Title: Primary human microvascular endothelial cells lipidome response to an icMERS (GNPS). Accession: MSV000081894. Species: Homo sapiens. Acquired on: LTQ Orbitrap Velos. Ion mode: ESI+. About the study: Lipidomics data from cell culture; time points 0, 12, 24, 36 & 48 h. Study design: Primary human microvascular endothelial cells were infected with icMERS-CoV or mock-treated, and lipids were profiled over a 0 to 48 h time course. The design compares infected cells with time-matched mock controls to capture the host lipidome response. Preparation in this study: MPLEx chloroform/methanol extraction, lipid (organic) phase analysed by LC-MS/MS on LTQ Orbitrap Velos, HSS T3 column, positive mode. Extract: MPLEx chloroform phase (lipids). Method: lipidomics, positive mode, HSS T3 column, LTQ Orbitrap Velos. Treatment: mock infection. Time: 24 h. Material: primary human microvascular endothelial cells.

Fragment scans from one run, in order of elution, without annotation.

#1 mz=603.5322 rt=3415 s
abundant (above 50% of base peak):
603.533
less abundant (15-50%):
95.085,97.101,109.101,121.101,135.117,149.132,247.242,265.252
low abundance (below 15%):
93.069,107.085,111.116,123.117,163.148

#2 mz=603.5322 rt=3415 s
abundant (above 50% of base peak):
265.317
less abundant (15-50%):
247.282,321.329,529.601
low abundance (below 15%):
135.107,149.146,151.156,163.164,177.205,303.319,323.384,547.556,584.729,585.667

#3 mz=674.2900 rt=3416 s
abundant (above 50% of base peak):
364.263,656.659
less abundant (15-50%):
311.252,392.411,655.698,657.489
low abundance (below 15%):
267.218,281.351,295.178,362.289,531.215,573.049,618.537,638.654

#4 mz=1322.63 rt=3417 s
abundant (above 50% of base peak):
812.666
less abundant (15-50%):
770.671,786.583,811.674,813.720
low abundance (below 15%):
630.533,760.681,782.622,784.534,795.701,810.553,957.021,1025.889,1120.100

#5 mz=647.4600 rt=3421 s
abundant (above 50% of base peak):
535.332,591.395
less abundant (15-50%):
647.458

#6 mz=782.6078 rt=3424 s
abundant (above 50% of base peak):
184.116,641.612
less abundant (15-50%):
723.577
low abundance (below 15%):
599.568,627.674,640.779,705.680,706.626,739.513

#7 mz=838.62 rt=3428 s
abundant (above 50% of base peak):
184.118
less abundant (15-50%):
185.064,653.644
low abundance (below 15%):
186.053

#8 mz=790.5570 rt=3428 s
abundant (above 50% of base peak):
184.073
less abundant (15-50%):
185.077,186.077,649.515
low abundance (below 15%):
120.966,125.000,164.008,187.081,341.304,605.549,627.535,747.492

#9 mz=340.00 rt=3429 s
abundant (above 50% of base peak):
130.991,276.042,340.004
less abundant (15-50%):
196.983
low abundance (below 15%):
91.008,104.016,105.024,107.054,121.019,124.022,218.984,230.020,248.012,263.010

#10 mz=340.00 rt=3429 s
abundant (above 50% of base peak):
276.177
less abundant (15-50%):
104.078,263.050
low abundance (below 15%):
130.940,135.152,197.002,219.039,224.268,265.274,281.316,282.301,283.303,312.668,323.275

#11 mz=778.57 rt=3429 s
abundant (above 50% of base peak):
184.073
less abundant (15-50%):
185.076,186.077,637.557
low abundance (below 15%):
124.999,131.861,187.080,387.286,388.291,389.296,391.283,411.795,431.120,766.584

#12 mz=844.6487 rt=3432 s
abundant (above 50% of base peak):
184.073,281.247,309.278
less abundant (15-50%):
659.594
low abundance (below 15%):
95.084,97.100,109.101,703.560

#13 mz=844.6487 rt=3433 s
abundant (above 50% of base peak):
659.719
less abundant (15-50%):
281.297,309.324
low abundance (below 15%):
184.053,658.821,703.686,785.711,786.703

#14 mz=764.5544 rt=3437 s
abundant (above 50% of base peak):
378.286
less abundant (15-50%):
387.327,404.335,746.601
low abundance (below 15%):
184.095,185.118,280.331,361.285,376.318,378.977,389.269,390.283,579.565,623.604

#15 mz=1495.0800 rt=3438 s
abundant (above 50% of base peak):
720.662,721.645,774.650,775.654
less abundant (15-50%):
734.699
low abundance (below 15%):
719.944,735.639,776.717,788.667,789.665,903.547,957.713,958.741,1436.165

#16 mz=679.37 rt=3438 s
abundant (above 50% of base peak):
321.990,323.327,662.444
less abundant (15-50%):
305.306,623.464,661.817
low abundance (below 15%):
151.089,567.455,622.612,660.839

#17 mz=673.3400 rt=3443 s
abundant (above 50% of base peak):
297.320,655.831,656.509
less abundant (15-50%):
295.282,296.285,342.107
low abundance (below 15%):
298.355,340.074,343.105,344.159,615.680,617.556,638.992,654.534

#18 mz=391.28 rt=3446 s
abundant (above 50% of base peak):
149.023,279.121
less abundant (15-50%):
113.084,166.999
low abundance (below 15%):
261.216,292.292,293.285,294.337

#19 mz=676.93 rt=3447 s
abundant (above 50% of base peak):
313.273
less abundant (15-50%):
364.261
low abundance (below 15%):
184.073,266.284,283.261,285.241,308.295,621.357

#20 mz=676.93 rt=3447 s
abundant (above 50% of base peak):
364.271
less abundant (15-50%):
313.300,658.640
low abundance (below 15%):
365.240,620.695,621.412,659.687,660.361

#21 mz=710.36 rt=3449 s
abundant (above 50% of base peak):
311.293
less abundant (15-50%):
146.982,266.284,267.287,283.263,297.278,564.543
low abundance (below 15%):
184.073,199.132,563.539,585.520,597.453,653.509,654.511

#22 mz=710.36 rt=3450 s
abundant (above 50% of base peak):
311.387,654.545
less abundant (15-50%):
266.280,283.259,297.236,563.636,564.576,585.590,586.625,653.546,692.650,693.603
low abundance (below 15%):
667.640,691.708

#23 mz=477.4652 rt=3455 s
abundant (above 50% of base peak):
459.483
less abundant (15-50%):
337.340,351.351,393.398
low abundance (below 15%):
267.282,281.265,295.292,309.301,323.324,365.402,379.372,407.378,421.419,441.458

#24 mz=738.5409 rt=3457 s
abundant (above 50% of base peak):
361.273
less abundant (15-50%):
119.085,203.179,280.299,378.276
low abundance (below 15%):
91.054,93.069,95.085,105.069,107.085,121.101,129.054,133.101,269.226

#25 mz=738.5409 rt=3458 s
abundant (above 50% of base peak):
378.324
less abundant (15-50%):
361.292
low abundance (below 15%):
597.641,720.603

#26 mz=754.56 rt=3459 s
abundant (above 50% of base peak):
390.308,391.311
less abundant (15-50%):
365.264,389.304
low abundance (below 15%):
164.008,184.073,266.283,267.287,363.290,364.268,366.267,591.536,613.569,736.560

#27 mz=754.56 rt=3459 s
abundant (above 50% of base peak):
364.242,365.279,390.326
less abundant (15-50%):
366.252,389.350,391.304,613.599,736.613
low abundance (below 15%):
266.294,267.288,392.269,440.477,612.702,735.702

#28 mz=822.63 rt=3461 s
abundant (above 50% of base peak):
184.082
less abundant (15-50%):
681.632,763.569
low abundance (below 15%):
185.107,508.472,639.548,680.684

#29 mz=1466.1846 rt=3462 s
abundant (above 50% of base peak):
720.705,746.747
less abundant (15-50%):
734.730,760.761
low abundance (below 15%):
721.703,722.734,744.885,745.938,903.749,929.810,1407.224

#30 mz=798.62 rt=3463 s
abundant (above 50% of base peak):
184.038
low abundance (below 15%):
185.026,186.035,738.579,739.554,755.570

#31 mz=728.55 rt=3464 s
abundant (above 50% of base peak):
364.289,365.261
less abundant (15-50%):
363.413,366.262,587.574,710.571
low abundance (below 15%):
390.241

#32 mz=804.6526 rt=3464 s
abundant (above 50% of base peak):
184.073
less abundant (15-50%):
185.076,186.077
low abundance (below 15%):
124.999,164.007,187.080,663.521

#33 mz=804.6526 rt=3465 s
abundant (above 50% of base peak):
619.640
less abundant (15-50%):
663.666
low abundance (below 15%):
184.074,186.066,390.326,416.438,417.359,443.408,444.368,605.685,745.716,746.772,761.651,786.705

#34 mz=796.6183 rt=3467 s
abundant (above 50% of base peak):
184.046
less abundant (15-50%):
655.650
low abundance (below 15%):
653.660,654.662,737.531,779.589

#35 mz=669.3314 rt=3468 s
abundant (above 50% of base peak):
295.275,652.213
less abundant (15-50%):
340.037
low abundance (below 15%):
613.619,650.777

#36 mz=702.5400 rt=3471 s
abundant (above 50% of base peak):
364.299,390.326
less abundant (15-50%):
313.356,339.381,684.641
low abundance (below 15%):
364.909,391.017,561.579

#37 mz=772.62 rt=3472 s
abundant (above 50% of base peak):
184.055
less abundant (15-50%):
631.631
low abundance (below 15%):
185.029,186.066,629.742,630.668

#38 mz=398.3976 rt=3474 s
abundant (above 50% of base peak):
338.377

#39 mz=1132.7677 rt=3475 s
abundant (above 50% of base peak):
628.754,1115.042
less abundant (15-50%):
646.735,952.813,970.792
low abundance (below 15%):
262.224,567.731,610.502,692.789,762.897,763.803,790.864,808.922,1114.349

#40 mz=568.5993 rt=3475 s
abundant (above 50% of base peak):
568.601
less abundant (15-50%):
296.331,312.325,550.591
low abundance (below 15%):
280.299,282.315,297.334,298.310,300.326,310.310,311.313,532.580,549.579,551.595

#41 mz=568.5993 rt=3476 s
abundant (above 50% of base peak):
550.692,551.672
low abundance (below 15%):
512.335,532.672,533.647,549.846

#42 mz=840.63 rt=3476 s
abundant (above 50% of base peak):
184.094,655.684
less abundant (15-50%):
185.050
low abundance (below 15%):
186.097

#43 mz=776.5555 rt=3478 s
abundant (above 50% of base peak):
392.309
less abundant (15-50%):
385.355,758.664
low abundance (below 15%):
184.097,390.350,392.929,635.652

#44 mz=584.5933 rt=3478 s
abundant (above 50% of base peak):
566.601
less abundant (15-50%):
296.348,454.503,468.488,482.528,496.542,510.569,524.587
low abundance (below 15%):
284.305,299.344,408.483,440.445,528.439,538.585

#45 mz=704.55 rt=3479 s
abundant (above 50% of base peak):
184.073,227.200,255.231,283.263,311.294
less abundant (15-50%):
314.276,339.289,340.292,341.295
low abundance (below 15%):
313.273,315.279,365.265,592.363,648.424

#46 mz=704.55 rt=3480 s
abundant (above 50% of base peak):
364.348,365.319,366.281,391.326,392.308,686.644
less abundant (15-50%):
255.261,283.254,311.328,340.359,341.311,390.328,563.638
low abundance (below 15%):
339.328

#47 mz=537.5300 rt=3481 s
abundant (above 50% of base peak):
282.279,299.305
less abundant (15-50%):
281.295,537.534
low abundance (below 15%):
253.264,254.247,271.274,309.326,310.310,327.336,519.524

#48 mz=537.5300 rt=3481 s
abundant (above 50% of base peak):
281.346
less abundant (15-50%):
282.280,299.322,519.592
low abundance (below 15%):
253.289,309.363,327.378,520.335

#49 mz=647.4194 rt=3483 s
abundant (above 50% of base peak):
535.295,591.358,647.420
less abundant (15-50%):
479.233
low abundance (below 15%):
423.171

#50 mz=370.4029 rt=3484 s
abundant (above 50% of base peak):
352.436
low abundance (below 15%):
353.425

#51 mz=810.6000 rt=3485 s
abundant (above 50% of base peak):
184.067
less abundant (15-50%):
441.531,669.684,752.654
low abundance (below 15%):
185.060,370.416,668.684,750.654,751.658,792.789

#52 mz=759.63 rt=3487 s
abundant (above 50% of base peak):
184.050,618.585
less abundant (15-50%):
741.673
low abundance (below 15%):
294.315,617.566

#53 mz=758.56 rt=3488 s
abundant (above 50% of base peak):
184.073,294.315
low abundance (below 15%):
617.549

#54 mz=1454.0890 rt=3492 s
abundant (above 50% of base peak):
752.566,753.585
less abundant (15-50%):
364.219,389.307,390.323,702.521,703.579,925.848
low abundance (below 15%):
365.218,611.571,612.557,924.803,975.848,1001.885

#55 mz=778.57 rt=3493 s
abundant (above 50% of base peak):
390.336
less abundant (15-50%):
389.453,760.713
low abundance (below 15%):
292.358,385.338,386.351,387.353,390.955,392.327,393.346,394.354,637.613,759.897

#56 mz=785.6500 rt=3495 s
abundant (above 50% of base peak):
184.059
less abundant (15-50%):
725.565,726.579,767.659
low abundance (below 15%):
601.651,602.667

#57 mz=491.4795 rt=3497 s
abundant (above 50% of base peak):
95.085,109.101,113.059,123.117,137.132,151.148
less abundant (15-50%):
97.101,111.116,123.080,127.075,137.096,151.111,155.106,165.163

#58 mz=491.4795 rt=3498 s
abundant (above 50% of base peak):
473.503
less abundant (15-50%):
253.256,267.244,281.244,295.241,309.259,323.348,337.330,351.332,365.325,393.380,407.400,474.505
low abundance (below 15%):
379.333

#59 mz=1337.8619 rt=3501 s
abundant (above 50% of base peak):
772.742
less abundant (15-50%):
770.825,798.746,1320.007
low abundance (below 15%):
566.658,568.809,630.685,797.889,800.772,812.641,813.726,1116.915,1134.970,1175.891

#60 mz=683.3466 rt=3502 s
abundant (above 50% of base peak):
309.284,666.342
less abundant (15-50%):
291.276,340.084,627.488,665.677
low abundance (below 15%):
165.204,376.249,536.582,537.530,571.548,626.562,663.674,664.674

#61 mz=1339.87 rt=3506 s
abundant (above 50% of base peak):
772.653
less abundant (15-50%):
773.729,774.746,788.664,1118.995
low abundance (below 15%):
552.651,567.707,568.726,613.566,630.633,956.888,1118.215,1177.868,1322.135

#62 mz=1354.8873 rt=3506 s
abundant (above 50% of base peak):
788.687,789.701
low abundance (below 15%):
566.636,567.605,770.815,771.840,786.698,787.813

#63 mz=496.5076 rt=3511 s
abundant (above 50% of base peak):
461.450
less abundant (15-50%):
478.539,479.505
low abundance (below 15%):
109.148,123.077,167.170,184.200,191.217,339.411,440.272,443.520,466.494

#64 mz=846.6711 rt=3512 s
abundant (above 50% of base peak):
705.653
less abundant (15-50%):
184.059,661.662,788.669
low abundance (below 15%):
564.136,660.752,787.670,828.770

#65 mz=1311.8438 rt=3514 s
abundant (above 50% of base peak):
746.694,788.838
less abundant (15-50%):
772.830
low abundance (below 15%):
296.371,566.640,593.773,744.770,760.715,788.164,789.839,928.901,971.607,1091.114,1294.055

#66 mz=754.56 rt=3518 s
abundant (above 50% of base peak):
392.401,393.339,394.293,613.571
less abundant (15-50%):
361.307,362.304,736.614
low abundance (below 15%):
363.288,364.374,365.331,390.359,391.375,735.622

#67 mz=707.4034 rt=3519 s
abundant (above 50% of base peak):
351.310,690.200
less abundant (15-50%):
321.997,333.319
low abundance (below 15%):
184.053,352.051,566.540,651.467,688.771

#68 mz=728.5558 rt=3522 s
abundant (above 50% of base peak):
390.332
less abundant (15-50%):
339.339,364.331,710.667
low abundance (below 15%):
365.352,392.303,587.626

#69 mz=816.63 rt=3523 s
abundant (above 50% of base peak):
184.034
less abundant (15-50%):
185.022
low abundance (below 15%):
186.105,631.674,675.547,757.703,773.584

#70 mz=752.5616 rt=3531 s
abundant (above 50% of base peak):
392.353
less abundant (15-50%):
361.374
low abundance (below 15%):
611.566,734.617

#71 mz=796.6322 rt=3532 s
abundant (above 50% of base peak):
655.707
less abundant (15-50%):
184.206,656.455

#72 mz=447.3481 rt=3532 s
abundant (above 50% of base peak):
141.116,289.127
less abundant (15-50%):
99.093,307.185
low abundance (below 15%):
149.002,429.358

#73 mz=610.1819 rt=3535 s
abundant (above 50% of base peak):
355.069
less abundant (15-50%):
221.084,281.050,285.009
low abundance (below 15%):
147.065,149.045,239.094,266.998,299.061,326.965,344.976,400.984,415.036,418.995

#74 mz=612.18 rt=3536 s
abundant (above 50% of base peak):
355.069,357.067
less abundant (15-50%):
221.084,356.070
low abundance (below 15%):
149.045,223.080,239.094,264.268,281.050,283.048,285.009,299.061,402.981,417.034

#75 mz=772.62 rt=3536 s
abundant (above 50% of base peak):
184.078,631.648
less abundant (15-50%):
630.749
low abundance (below 15%):
629.650,632.276

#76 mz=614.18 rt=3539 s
abundant (above 50% of base peak):
357.067,359.065
less abundant (15-50%):
149.044,221.084,223.080,287.006,301.058,355.069,356.070,358.067
low abundance (below 15%):
222.085,264.267,283.048,404.980

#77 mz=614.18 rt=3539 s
abundant (above 50% of base peak):
357.055,358.088,359.047
less abundant (15-50%):
355.053,356.087
low abundance (below 15%):
223.117,264.222,265.280,283.072,373.170,374.156,375.203,581.097,597.061

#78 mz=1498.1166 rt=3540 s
abundant (above 50% of base peak):
605.605,746.660,752.604
less abundant (15-50%):
392.316
low abundance (below 15%):
361.327,579.604,611.603,734.688,735.603,745.434,751.142,778.694,846.833,996.767

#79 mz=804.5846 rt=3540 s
abundant (above 50% of base peak):
387.289
less abundant (15-50%):
184.073,389.304,415.320,418.307
low abundance (below 15%):
91.054,93.070,95.085,119.085,121.101,131.085,133.101,320.331,390.276

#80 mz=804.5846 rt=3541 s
abundant (above 50% of base peak):
390.340,418.339
less abundant (15-50%):
387.330,415.406,416.358,786.684
low abundance (below 15%):
184.068,444.335,510.365,619.626,663.666,746.720

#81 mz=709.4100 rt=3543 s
abundant (above 50% of base peak):
664.573
less abundant (15-50%):
663.599,692.258
low abundance (below 15%):
322.046,324.030,335.401,351.357,352.423,353.415,608.522,653.618,690.673

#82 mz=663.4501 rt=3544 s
abundant (above 50% of base peak):
495.265,551.328
less abundant (15-50%):
607.390
low abundance (below 15%):
439.202

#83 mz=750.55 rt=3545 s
abundant (above 50% of base peak):
364.339,390.338,609.596
less abundant (15-50%):
361.371,387.400,607.630,608.742,663.595,707.552,732.739
low abundance (below 15%):
184.094,565.675,664.614,733.851

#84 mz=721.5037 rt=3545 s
abundant (above 50% of base peak):
581.580
less abundant (15-50%):
184.031,580.583,663.465
low abundance (below 15%):
185.184,280.330,579.690,664.448,704.641,705.514

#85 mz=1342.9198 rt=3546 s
abundant (above 50% of base peak):
511.357,623.473,624.642,663.371,664.548
less abundant (15-50%):
496.415,551.323,568.410,608.538,789.696,790.689,1102.227,1156.042,1325.277

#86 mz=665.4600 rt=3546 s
abundant (above 50% of base peak):
496.268,497.271,553.334
less abundant (15-50%):
552.331,609.396
low abundance (below 15%):
439.202,440.206,441.209,495.264,551.326,608.393,665.458

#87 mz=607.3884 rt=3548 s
abundant (above 50% of base peak):
495.265
less abundant (15-50%):
439.203,496.268,551.328
low abundance (below 15%):
383.140,440.206,552.332

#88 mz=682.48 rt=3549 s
abundant (above 50% of base peak):
664.850,665.685
less abundant (15-50%):
409.279,626.595
low abundance (below 15%):
411.369,474.272,535.591,549.573,570.490,597.516,605.513,622.809,625.725,647.838

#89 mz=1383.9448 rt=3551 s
abundant (above 50% of base peak):
1020.861,1182.966
less abundant (15-50%):
814.892
low abundance (below 15%):
388.294,730.239,788.900,800.761,816.798,918.449,1283.248

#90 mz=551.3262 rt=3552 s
abundant (above 50% of base peak):
439.203,495.265
low abundance (below 15%):
383.140,551.329

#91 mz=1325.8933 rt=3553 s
abundant (above 50% of base peak):
663.497
less abundant (15-50%):
495.293,551.357,607.435
low abundance (below 15%):
383.133,439.205
